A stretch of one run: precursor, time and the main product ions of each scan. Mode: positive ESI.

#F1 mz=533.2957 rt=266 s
125.097 296, 199.096 270, 213.112 530, 227.126 298, 355.204 296, 359.204 291, 373.225 440, 477.285 256, 497.277 374, 515.293 596, 517.309 260, 531.252 436, 531.297 999, 531.371 270

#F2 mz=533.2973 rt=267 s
89.059 286, 189.129 304, 217.105 262, 227.128 301, 335.180 397, 345.186 298, 387.196 391, 419.233 289, 477.277 337, 477.318 343, 478.311 283, 515.287 608, 517.318 379, 531.303 999

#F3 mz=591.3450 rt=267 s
89.058 256, 109.064 314, 171.102 303, 227.126 485, 245.139 523, 387.236 723, 403.231 373, 535.330 267, 555.317 441, 556.323 408, 571.322 270, 573.321 241, 589.322 999, 591.349 870

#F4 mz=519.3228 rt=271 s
157.096 46, 171.102 61, 183.103 44, 245.135 103, 359.204 85, 387.235 194, 485.320 50, 499.299 59, 501.302 152, 503.299 46, 503.337 57, 517.279 317, 517.310 398, 519.327 999

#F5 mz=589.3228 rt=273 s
139.075 666, 157.092 345, 171.102 508, 227.126 999, 245.137 396, 383.202 541, 387.238 799, 401.215 479, 553.304 529, 553.339 591, 571.312 483, 586.343 479, 587.317 787, 589.331 703

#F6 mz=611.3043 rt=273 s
89.062 196, 133.086 256, 171.098 181, 209.112 186, 223.129 151, 269.248 151, 427.201 188, 427.239 153, 591.360 211, 608.308 171, 608.362 233, 608.385 271, 609.333 859, 611.303 999

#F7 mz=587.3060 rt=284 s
123.081 294, 125.097 250, 139.076 369, 153.091 193, 213.111 491, 227.131 898, 228.132 204, 383.211 264, 399.205 565, 400.205 202, 401.220 269, 413.213 299, 569.294 999, 585.329 207

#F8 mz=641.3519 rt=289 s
89.059 208, 133.083 153, 153.089 213, 217.119 189, 245.140 163, 347.175 153, 455.274 187, 567.281 379, 607.313 187, 638.382 206, 639.292 240, 639.333 455, 639.375 213, 641.344 999

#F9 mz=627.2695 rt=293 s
97.063 170, 213.113 166, 227.061 411, 227.127 400, 245.071 172, 387.203 172, 439.162 475, 453.174 168, 454.180 268, 624.037 749, 624.347 186, 625.324 345, 625.349 413, 627.273 999

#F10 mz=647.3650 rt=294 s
133.087 230, 171.101 228, 227.128 999, 245.135 354, 397.216 263, 415.232 511, 423.237 259, 441.246 499, 459.259 616, 611.340 241, 629.356 389, 644.387 252, 645.358 380, 645.399 398

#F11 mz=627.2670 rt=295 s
89.058 159, 107.084 144, 211.099 138, 213.114 293, 227.058 165, 227.128 279, 245.137 140, 259.147 159, 436.199 208, 624.035 999, 624.309 387, 625.032 157, 625.330 466, 627.268 716

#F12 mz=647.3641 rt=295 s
89.060 238, 171.100 330, 227.126 999, 245.138 350, 397.225 311, 401.216 409, 415.236 336, 439.228 327, 441.249 283, 459.259 288, 609.332 274, 629.352 297, 645.320 361, 645.401 481

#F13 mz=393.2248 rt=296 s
107.087 347, 123.041 582, 137.101 251, 155.104 278, 177.090 241, 178.097 246, 179.109 374, 207.136 246, 225.108 262, 317.211 304, 375.256 540, 377.241 283, 391.212 694, 391.246 999

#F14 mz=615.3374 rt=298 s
125.096 221, 171.102 193, 189.111 204, 209.041 166, 227.057 280, 227.129 568, 299.148 229, 425.186 522, 427.232 187, 453.174 374, 583.331 208, 597.330 271, 612.336 240, 613.295 999

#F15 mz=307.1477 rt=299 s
99.083 188, 121.095 136, 125.094 176, 153.088 145, 199.064 160, 205.100 200, 209.049 879, 227.055 629, 228.067 151, 245.068 999, 263.082 410, 291.189 339, 305.160 163, 307.149 589

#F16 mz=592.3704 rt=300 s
125.095 396, 171.100 579, 227.128 999, 245.137 400, 369.227 486, 387.237 696, 388.241 365, 401.214 238, 409.221 596, 415.230 534, 557.335 644, 558.343 265, 589.333 551, 589.371 522

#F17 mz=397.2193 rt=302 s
99.044 120, 107.087 108, 125.099 159, 182.160 98, 195.139 132, 197.116 104, 209.119 138, 227.136 124, 359.256 142, 361.260 98, 377.231 114, 377.271 163, 395.245 106, 397.219 999

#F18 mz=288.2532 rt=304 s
88.075 330, 95.087 77, 106.085 999, 107.069 60, 143.071 74, 145.048 90, 202.104 65, 205.204 68, 224.156 88, 227.195 239, 250.128 67, 253.218 60, 270.239 116, 271.140 61

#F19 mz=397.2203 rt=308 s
125.058 117, 125.095 91, 149.096 79, 151.112 83, 169.123 70, 183.100 120, 197.123 91, 237.148 64, 255.159 65, 361.272 69, 379.253 100, 395.250 93, 395.269 110, 397.221 999

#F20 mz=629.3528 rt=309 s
125.094 325, 171.098 564, 227.126 734, 299.147 328, 369.226 798, 387.239 645, 441.246 366, 469.243 769, 611.343 999, 612.341 472, 626.323 452, 627.347 896, 627.384 697, 629.356 665

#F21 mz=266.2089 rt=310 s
81.068 98, 83.048 106, 97.024 106, 99.081 102, 147.118 111, 168.137 115, 183.062 115, 184.093 98, 211.040 98, 214.167 106, 220.170 135, 238.149 127, 249.145 156, 266.213 999

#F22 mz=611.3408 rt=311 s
119.084 61, 125.099 62, 175.111 61, 227.131 123, 239.130 60, 409.217 140, 423.228 89, 427.238 67, 579.321 75, 597.337 116, 608.343 65, 609.327 378, 609.363 187, 611.336 999

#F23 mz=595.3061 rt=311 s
95.086 59, 119.087 55, 125.100 66, 305.172 63, 574.312 57, 575.337 87, 579.339 59, 581.346 79, 592.314 98, 592.385 57, 593.291 114, 593.326 462, 593.363 172, 595.309 999

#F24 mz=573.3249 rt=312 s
171.101 276, 227.129 788, 385.222 709, 386.226 335, 397.225 424, 401.220 342, 415.230 450, 537.311 442, 539.318 293, 555.316 999, 556.321 398, 557.333 587, 571.302 365, 571.355 370

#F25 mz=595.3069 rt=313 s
89.057 45, 125.094 41, 171.080 42, 227.124 74, 227.144 49, 267.154 42, 407.199 58, 543.392 41, 575.329 47, 592.315 55, 592.358 46, 593.328 231, 593.363 167, 595.308 999

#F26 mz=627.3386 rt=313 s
109.101 205, 125.098 195, 149.094 190, 171.103 197, 227.129 732, 401.214 209, 439.235 547, 440.234 215, 607.339 197, 609.323 441, 610.329 193, 624.032 637, 625.317 999, 625.391 215

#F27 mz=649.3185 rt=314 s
133.099 49, 175.110 44, 177.093 48, 184.068 51, 227.134 64, 249.112 84, 461.213 105, 475.235 69, 645.409 48, 646.357 43, 646.406 64, 647.348 120, 647.405 130, 649.318 999

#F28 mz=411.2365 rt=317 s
81.070 91, 97.067 74, 107.083 58, 123.111 57, 125.095 61, 149.094 58, 181.119 73, 201.110 51, 209.113 63, 220.085 52, 270.072 52, 409.256 88, 409.297 119, 411.233 999

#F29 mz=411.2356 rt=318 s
81.067 71, 93.070 122, 99.044 81, 161.130 140, 223.132 69, 235.202 78, 267.092 68, 277.182 97, 279.249 73, 393.363 85, 394.351 76, 409.217 85, 409.257 132, 411.234 999

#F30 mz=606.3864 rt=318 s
142.086 315, 147.118 167, 154.085 437, 155.089 183, 397.220 169, 408.314 185, 415.237 204, 426.324 791, 427.307 185, 427.352 215, 588.373 303, 603.386 999, 604.306 164, 604.386 298
